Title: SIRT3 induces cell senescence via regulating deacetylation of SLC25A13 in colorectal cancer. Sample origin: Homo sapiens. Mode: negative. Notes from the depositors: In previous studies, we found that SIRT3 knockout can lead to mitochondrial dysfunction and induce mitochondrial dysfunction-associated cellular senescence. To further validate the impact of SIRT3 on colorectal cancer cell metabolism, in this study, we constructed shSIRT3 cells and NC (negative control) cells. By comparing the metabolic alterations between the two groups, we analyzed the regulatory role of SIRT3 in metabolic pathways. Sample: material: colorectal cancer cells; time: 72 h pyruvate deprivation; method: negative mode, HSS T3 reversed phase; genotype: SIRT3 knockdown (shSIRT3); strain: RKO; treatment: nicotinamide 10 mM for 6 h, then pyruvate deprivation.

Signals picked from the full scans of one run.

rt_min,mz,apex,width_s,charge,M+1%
0.89,220.0311,6.0e5,4,-,-
0.89,350.0295,6.0e5,3,-,-
0.89,409.9849,5.3e5,4,-,-
0.91,403.9023,2.1e6,3,-,-
0.91,197.9689,2.1e6,9,-,-
0.91,168.0414,2.1e6,5,-,-
0.91,256.0480,2.1e6,4,-,-
0.91,346.7738,2.0e6,7,-,-
0.91,405.8992,1.5e6,3,-,-
0.91,472.7399,1.3e6,6,-,-
0.91,367.1037,1.3e6,3,-,-
0.91,210.9532,1.3e6,4,-,-
0.91,259.9694,1.2e6,5,-,-
0.91,277.0318,1.1e6,4,-,-
0.91,381.9204,1.0e6,4,-,-
0.91,510.7134,1.0e6,5,-,-
0.91,348.7711,9.8e5,9,-,-
0.91,354.0710,9.4e5,4,-,-
0.91,532.6953,7.8e5,8,-,-
0.91,590.6537,7.8e5,9,-,-
0.91,80.9614,7.6e5,16,-,-
0.91,272.0531,7.1e5,5,-,-
0.91,443.9203,7.1e5,4,-,-
0.91,313.0430,7.0e5,6,-,-
0.91,237.9874,6.8e5,15,-,-
0.91,290.8124,6.6e5,6,-,-
0.91,138.9783,6.3e5,6,-,-
0.91,230.8566,6.2e5,8,-,-
0.91,527.9004,5.3e5,3,-,-
0.92,244.0215,2.0e6,5,-,-
0.92,385.9621,1.8e6,3,-,-
0.92,452.7554,1.8e6,6,-,-
0.92,288.8154,1.7e6,8,-,-
0.92,412.7848,1.7e6,6,-,-
0.92,394.7966,1.6e6,8,-,-
0.92,247.0558,1.6e6,3,-,-
0.92,303.0476,1.6e6,4,-,-
0.92,344.7765,1.4e6,7,-,-
0.92,508.7168,1.4e6,6,-,-
0.92,358.0065,1.3e6,4,-,-
